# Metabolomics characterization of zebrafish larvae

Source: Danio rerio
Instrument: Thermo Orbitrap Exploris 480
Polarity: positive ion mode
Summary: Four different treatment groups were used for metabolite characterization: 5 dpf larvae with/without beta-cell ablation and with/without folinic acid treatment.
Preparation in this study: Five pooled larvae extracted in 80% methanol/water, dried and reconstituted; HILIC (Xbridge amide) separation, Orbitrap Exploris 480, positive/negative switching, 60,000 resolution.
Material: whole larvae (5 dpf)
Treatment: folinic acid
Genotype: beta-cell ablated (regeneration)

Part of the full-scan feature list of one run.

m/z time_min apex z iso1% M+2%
281.248 2.41 7.9e5 - - -
156.138 2.41 7.6e5 - - -
480.157 2.41 7.6e5 1 43 31
299.259 2.41 7.5e5 - - -
245.226 2.41 7.3e5 - - -
320.256 2.41 7.2e5 1 26 -
183.138 2.41 7.1e5 - - -
240.196 2.41 6.8e5 - - -
308.222 2.41 6.8e5 1 19 23
251.201 2.41 6.8e5 - - -
175.148 2.41 6.4e5 - - -
272.149 2.41 6.3e5 - - -
308.280 2.41 5.9e5 - - -
179.143 2.41 5.8e5 - - -
216.159 2.41 5.6e5 - - -
637.306 2.41 5.6e5 1 36 -
170.154 2.41 5.5e5 - - -
339.253 2.41 5.5e5 - - -
277.236 2.41 5.2e5 - - -
269.211 2.41 5.1e5 - - -
284.258 2.41 4.9e5 - - -
197.154 2.41 4.9e5 - - -
281.175 2.41 4.9e5 - - -
291.253 2.41 4.8e5 - - -
227.128 2.41 4.8e5 - - -
284.222 2.41 4.7e5 - - -
161.132 2.41 4.7e5 - - -
396.332 2.41 4.6e5 - - -
368.316 2.41 4.6e5 - - -
267.159 2.41 4.6e5 - - -
343.332 2.41 4.6e5 - - -
269.138 2.41 4.6e5 - - -
243.210 2.41 4.5e5 - - -
445.120 2.41 4.5e5 1 33 -
255.159 2.41 4.4e5 - - -
326.306 2.41 4.4e5 - - -
301.118 2.41 4.3e5 - - -
440.358 2.41 4.3e5 - - -
255.124 2.41 4.3e5 - - -
484.384 2.41 4.2e5 - - -
165.127 2.41 4.1e5 - - -
253.253 2.41 4.1e5 - - -
316.212 2.41 4.1e5 - - -
522.249 2.41 4.0e5 - - -
291.195 2.41 4.0e5 - - -
195.138 2.41 3.9e5 - - -
528.411 2.41 3.9e5 - - -
370.332 2.41 3.8e5 - - -
211.133 2.41 3.8e5 - - -
209.153 2.41 3.7e5 - - -
244.227 2.41 3.7e5 - - -
291.243 2.41 3.6e5 - - -
221.154 2.41 3.5e5 - - -
310.274 2.41 3.4e5 - - -
184.169 2.41 3.4e5 - - -
302.196 2.41 3.4e5 - - -
253.143 2.41 3.3e5 - - -
259.206 2.41 3.2e5 - - -
288.181 2.41 3.2e5 - - -
307.263 2.41 3.2e5 - - -
248.164 2.41 3.2e5 - - -
326.233 2.41 3.1e5 - - -
257.175 2.41 3.1e5 - - -
243.159 2.41 3.1e5 - - -
382.280 2.41 3.0e5 - - -
290.211 2.41 2.9e5 - - -
286.165 2.41 2.9e5 - - -
322.078 2.41 2.9e5 - - -
153.091 2.41 2.9e5 - - -
252.196 2.41 2.8e5 - - -
500.379 2.41 2.8e5 - - -
235.169 2.41 2.8e5 - - -
322.295 2.41 2.8e5 - - -
167.107 2.41 2.8e5 - - -
271.154 2.41 2.7e5 - - -
193.122 2.41 2.7e5 - - -
582.599 2.41 2.7e5 - - -
169.122 2.41 2.7e5 - - -
207.138 2.41 2.7e5 - - -
286.238 2.41 2.7e5 - - -
293.196 2.41 2.7e5 - - -
292.158 2.41 2.7e5 - - -
321.242 2.41 2.7e5 - - -
260.149 2.41 2.7e5 - - -
237.149 2.41 2.7e5 - - -
223.133 2.41 2.7e5 - - -
266.212 2.41 2.6e5 - - -
383.279 2.41 2.6e5 - - -
225.148 2.41 2.6e5 - - -
163.148 2.41 2.6e5 - - -
335.280 2.41 2.6e5 - - -
251.164 2.41 2.6e5 - - -
170.118 2.41 2.5e5 - - -
244.154 2.41 2.5e5 - - -
169.086 2.41 2.5e5 - - -
290.196 2.41 2.5e5 - - -
196.170 2.41 2.5e5 - - -
181.122 2.41 2.5e5 - - -
238.217 2.41 2.3e5 - - -
336.249 2.41 2.3e5 - - -
256.191 2.41 2.3e5 - - -
590.391 2.41 2.3e5 - - -
179.107 2.41 2.2e5 - - -
335.102 2.41 2.2e5 - - -
290.142 2.41 2.2e5 - - -
163.112 2.41 2.2e5 - - -
297.170 2.41 2.2e5 - - -
227.201 2.41 2.2e5 - - -
266.248 2.41 2.1e5 - - -
308.153 2.41 2.1e5 - - -
241.143 2.41 2.1e5 - - -
238.180 2.41 2.1e5 - - -
427.306 2.41 2.1e5 - - -
316.285 2.41 2.1e5 - - -
179.064 2.41 2.1e5 - - -
281.139 2.41 2.1e5 - - -
233.190 2.41 2.1e5 - - -
220.097 2.41 2.0e5 - - -
210.185 2.41 2.0e5 - - -
292.121 2.41 2.0e5 - - -
253.216 2.41 2.0e5 - - -
149.132 2.41 2.0e5 - - -
366.194 2.41 2.0e5 - - -
318.191 2.41 2.0e5 - - -
215.164 2.41 2.0e5 - - -
283.154 2.41 2.0e5 - - -
184.133 2.41 2.0e5 - - -
299.079 2.41 2.0e5 - - -
158.118 2.41 2.0e5 - - -
224.201 2.41 1.9e5 - - -
177.127 2.41 1.9e5 - - -
147.117 2.41 1.9e5 - - -
197.117 2.41 1.9e5 - - -
305.269 2.41 1.8e5 - - -
95.086 2.41 1.8e5 - - -
458.348 2.41 1.8e5 - - -
97.065 2.41 1.8e5 - - -
323.185 2.41 1.8e5 - - -
348.290 2.41 1.8e5 - - -
219.138 2.41 1.8e5 - - -
213.112 2.41 1.7e5 - - -
167.143 2.41 1.7e5 - - -
249.149 2.41 1.7e5 - - -
195.102 2.41 1.7e5 - - -
360.239 2.41 1.7e5 - - -
260.186 2.41 1.7e5 - - -
123.080 2.41 1.6e5 - - -
151.112 2.41 1.6e5 - - -
248.059 2.41 1.6e5 - - -
370.295 2.41 1.6e5 - - -
764.549 2.41 1.6e5 - - -
207.174 2.41 1.6e5 - - -
165.164 2.41 1.6e5 - - -
182.154 2.41 1.6e5 - - -
191.143 2.41 1.6e5 - - -
285.170 2.41 1.5e5 - - -
320.207 2.41 1.5e5 - - -
338.290 2.41 1.5e5 - - -
299.102 2.41 1.5e5 - - -
251.128 2.41 1.5e5 - - -
310.168 2.41 1.5e5 - - -
265.143 2.41 1.4e5 - - -
235.133 2.41 1.4e5 - - -
230.139 2.41 1.4e5 - - -
414.321 2.41 1.4e5 - - -
177.164 2.41 1.3e5 - - -
205.122 2.41 1.3e5 - - -
151.148 2.41 1.3e5 - - -
210.102 2.41 1.3e5 - - -
467.254 2.41 1.3e5 - - -
354.285 2.41 1.2e5 - - -
219.211 2.41 1.2e5 - - -
336.326 2.42 7.9e5 - - -
708.489 2.42 6.2e5 1 41 -
242.175 2.42 3.4e5 - - -
356.073 2.42 2.9e5 - - -
430.280 2.42 2.9e5 - - -
738.508 2.43 3.0e5 - - -
832.512 2.43 2.8e5 1 51 -
198.149 2.43 2.5e5 - - -
446.095 2.43 2.2e5 - - -
240.159 2.43 1.0e5 - - -
85.076 2.45 1.4e5 - - -
230.211 2.46 4.6e5 - - -
442.338 2.46 3.0e5 - - -
324.238 2.46 2.2e5 - - -
264.196 2.46 1.4e5 - - -
534.507 2.46 1.2e5 - - -
374.303 2.47 5.1e5 1 30 -
559.520 2.47 4.9e5 1 34 -
202.144 2.47 3.6e5 - - -
517.331 2.47 3.5e5 - - -
752.516 2.47 3.2e5 - - -
397.379 2.47 2.5e5 - - -
208.170 2.47 2.3e5 - - -
317.113 2.47 1.9e5 - - -
242.248 2.47 1.8e5 - - -
796.543 2.47 1.8e5 - - -
313.085 2.47 1.6e5 - - -
464.283 2.47 1.1e5 - - -
